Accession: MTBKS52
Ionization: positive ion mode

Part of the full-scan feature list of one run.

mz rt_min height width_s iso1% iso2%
182.961 16.49 1.8e1 9 - -
243.884 16.49 1.7e1 7 - -
650.648 16.50 6.3e1 7 - -
548.508 16.50 4.9e1 2 - -
628.554 16.50 4.8e1 5 - -
601.534 16.50 4.0e1 11 - -
341.268 16.50 2.2e1 3 - -
555.452 16.50 1.7e1 3 - -
589.538 16.51 4.4e1 5 - -
668.637 16.51 3.9e1 3 - -
559.495 16.51 3.3e1 9 - -
424.360 16.51 2.8e1 5 - -
626.544 16.51 2.4e1 5 - -
487.354 16.51 2.1e1 4 - -
560.503 16.51 4.5e1 5 - -
665.659 16.51 4.1e1 5 - -
702.664 16.51 3.9e1 5 - -
357.255 16.51 2.7e1 4 - -
584.498 16.51 2.4e1 10 - -
733.544 16.51 1.1e1 6 - -
662.634 16.52 5.3e1 4 - -
750.506 16.52 2.9e1 4 - -
703.677 16.52 2.2e1 6 - -
549.508 16.53 4.1e1 6 - -
553.542 16.53 3.8e1 6 - -
530.459 16.53 2.1e1 5 - -
355.280 16.53 1.9e1 7 - -
143.954 16.53 1.9e1 4 - -
384.345 16.53 1.8e1 4 - -
112.087 16.53 1.6e1 6 - -
421.350 16.53 1.3e1 3 - -
666.646 16.54 5.3e1 3 - -
510.488 16.54 4.5e1 7 - -
563.524 16.54 4.1e1 16 - -
506.465 16.54 2.5e1 7 - -
250.176 16.54 1.9e1 5 - -
715.694 16.54 1.5e1 4 - -
621.601 16.55 6.3e1 15 - -
675.632 16.55 4.0e1 8 - -
712.668 16.55 2.5e1 4 - -
782.702 16.55 1.1e1 4 - -
649.636 16.56 5.3e1 5 - -
610.174 16.56 4.9e1 4 58 -
480.444 16.56 2.0e1 4 - -
490.422 16.56 1.6e1 4 - -
662.646 16.57 6.1e1 3 - -
588.538 16.57 5.2e1 5 - -
647.605 16.57 4.7e1 8 - -
548.508 16.57 4.3e1 10 - -
534.493 16.57 4.0e1 5 - -
103.957 16.57 3.2e1 19 - -
531.441 16.57 3.1e1 4 - -
429.326 16.57 1.8e1 3 - -
576.547 16.57 5.9e1 5 - -
630.588 16.57 5.3e1 5 - -
694.669 16.57 4.0e1 4 - -
735.684 16.57 2.5e1 2 - -
143.960 16.57 2.2e1 4 - -
602.554 16.58 6.2e1 12 - -
660.624 16.58 5.5e1 7 - -
617.569 16.58 4.5e1 9 - -
690.673 16.58 4.5e1 11 - -
575.519 16.58 4.3e1 3 - -
583.596 16.58 3.6e1 9 - -
357.261 16.58 3.6e1 4 - -
508.483 16.58 3.5e1 5 - -
102.128 16.58 2.9e1 29 - -
521.479 16.58 2.7e1 6 - -
612.174 16.58 2.0e1 9 - -
129.986 16.58 1.4e1 6 - -
605.569 16.59 4.6e1 5 - -
672.625 16.59 4.1e1 5 - -
627.552 16.59 2.7e1 6 - -
407.330 16.59 1.3e1 4 - -
568.579 16.60 6.3e1 4 - -
616.575 16.60 5.7e1 5 - -
609.597 16.60 4.8e1 4 - -
688.655 16.60 4.5e1 5 - -
565.540 16.60 4.1e1 5 - -
710.681 16.60 3.2e1 4 - -
615.527 16.60 3.1e1 5 - -
532.471 16.60 2.8e1 5 - -
768.704 16.60 1.6e1 3 - -
478.427 16.60 1.5e1 5 - -
624.202 16.60 1.1e1 5 - -
635.612 16.61 5.4e1 4 - -
663.630 16.61 3.7e1 5 - -
684.618 16.61 3.7e1 6 - -
655.589 16.61 2.8e1 3 - -
545.481 16.61 2.5e1 6 - -
591.549 16.62 5.5e1 3 - -
670.626 16.62 3.8e1 6 - -
537.503 16.62 3.5e1 21 - -
677.662 16.62 3.3e1 7 - -
715.647 16.62 2.2e1 4 - -
102.085 16.62 2.2e1 6 - -
574.527 16.62 4.8e1 4 - -
644.586 16.62 4.5e1 5 - -
642.589 16.62 4.4e1 5 - -
584.588 16.62 2.4e1 6 - -
666.662 16.63 5.2e1 7 - -
595.581 16.63 4.8e1 9 - -
619.573 16.63 4.6e1 4 - -
685.624 16.63 2.8e1 4 - -
612.637 16.63 2.5e1 7 - -
618.572 16.64 6.1e1 5 - -
648.635 16.64 5.9e1 5 - -
676.648 16.64 5.3e1 4 - -
579.558 16.64 4.5e1 6 - -
649.637 16.64 4.5e1 5 - -
397.332 16.64 3.1e1 3 - -
707.686 16.64 2.6e1 6 - -
441.355 16.64 2.5e1 3 - -
443.326 16.64 2.5e1 4 - -
619.415 16.64 1.9e1 5 - -
638.644 16.65 5.3e1 4 - -
146.980 16.65 4.2e1 13 - -
728.677 16.65 3.2e1 6 - -
572.488 16.65 3.0e1 7 - -
487.371 16.65 2.9e1 3 - -
100.508 16.65 9.0e0 4 - -
401.284 16.66 4.7e1 5 - -
623.609 16.66 4.5e1 6 - -
357.256 16.66 3.9e1 5 - -
611.613 16.66 3.6e1 7 - -
646.617 16.67 5.9e1 9 - -
736.701 16.67 2.5e1 4 - -
438.377 16.67 2.2e1 3 - -
538.530 16.68 4.6e1 4 - -
547.479 16.68 2.8e1 4 - -
217.103 16.68 2.2e1 6 - -
113.130 16.68 1.7e1 2 - -
610.612 16.68 6.3e1 8 - -
624.628 16.68 6.3e1 8 - -
630.583 16.68 5.8e1 6 - -
783.572 16.68 5.7e1 5 69 -
612.525 16.68 3.8e1 5 - -
597.589 16.68 3.3e1 6 - -
723.662 16.68 2.1e1 6 - -
488.370 16.68 1.2e1 5 - -
459.324 16.68 1.2e1 3 - -
686.640 16.69 4.2e1 3 - -
720.679 16.70 2.9e1 4 - -
641.561 16.70 2.4e1 3 - -
768.704 16.70 1.5e1 4 - -
478.418 16.70 1.0e1 7 - -
632.592 16.71 6.6e1 4 - -
621.590 16.71 5.9e1 7 - -
562.523 16.71 5.6e1 18 - -
577.545 16.71 4.6e1 12 - -
551.517 16.71 3.8e1 6 - -
556.454 16.71 2.3e1 5 - -
495.448 16.71 2.3e1 8 - -
699.633 16.71 2.3e1 7 - -
626.649 16.71 2.1e1 4 - -
136.024 16.71 1.6e1 4 - -
355.278 16.71 1.5e1 8 - -
605.576 16.72 6.2e1 4 - -
644.584 16.72 5.5e1 3 - -
635.610 16.72 5.2e1 4 - -
633.600 16.72 5.2e1 4 - -
672.617 16.72 4.7e1 6 - -
591.549 16.72 4.6e1 3 - -
524.511 16.72 4.4e1 8 - -
705.675 16.72 3.5e1 4 - -
473.351 16.72 2.7e1 3 - -
688.645 16.73 5.4e1 3 - -
668.590 16.73 3.5e1 6 - -
599.520 16.73 3.5e1 4 - -
546.501 16.73 3.1e1 3 - -
726.675 16.73 2.7e1 5 - -
607.591 16.73 5.3e1 5 - -
661.624 16.73 5.2e1 12 - -
549.511 16.73 3.9e1 5 - -
547.487 16.73 3.5e1 7 - -
542.553 16.73 2.7e1 4 - -
612.533 16.73 2.7e1 4 - -
105.956 16.73 1.2e1 7 - -
538.521 16.74 6.4e1 16 52 -
616.571 16.74 5.6e1 9 - -
697.614 16.74 3.4e1 5 - -
525.505 16.74 3.4e1 4 - -
691.673 16.74 2.7e1 6 - -
570.583 16.74 2.7e1 3 - -
336.302 16.74 1.4e1 3 - -
734.642 16.74 1.3e1 6 - -
564.546 16.75 6.4e1 8 - -
593.568 16.75 6.2e1 27 - -
615.537 16.75 3.7e1 3 - -
675.638 16.75 3.6e1 8 - -
687.639 16.75 3.4e1 15 - -
703.665 16.75 3.4e1 6 - -
498.494 16.75 2.6e1 5 - -
556.567 16.75 2.6e1 10 - -
662.646 16.76 5.7e1 11 - -
631.574 16.76 4.7e1 3 - -
338.339 16.76 4.7e1 11 - -
523.488 16.76 3.3e1 8 - -
683.607 16.76 2.8e1 4 - -
498.505 16.76 2.5e1 8 - -
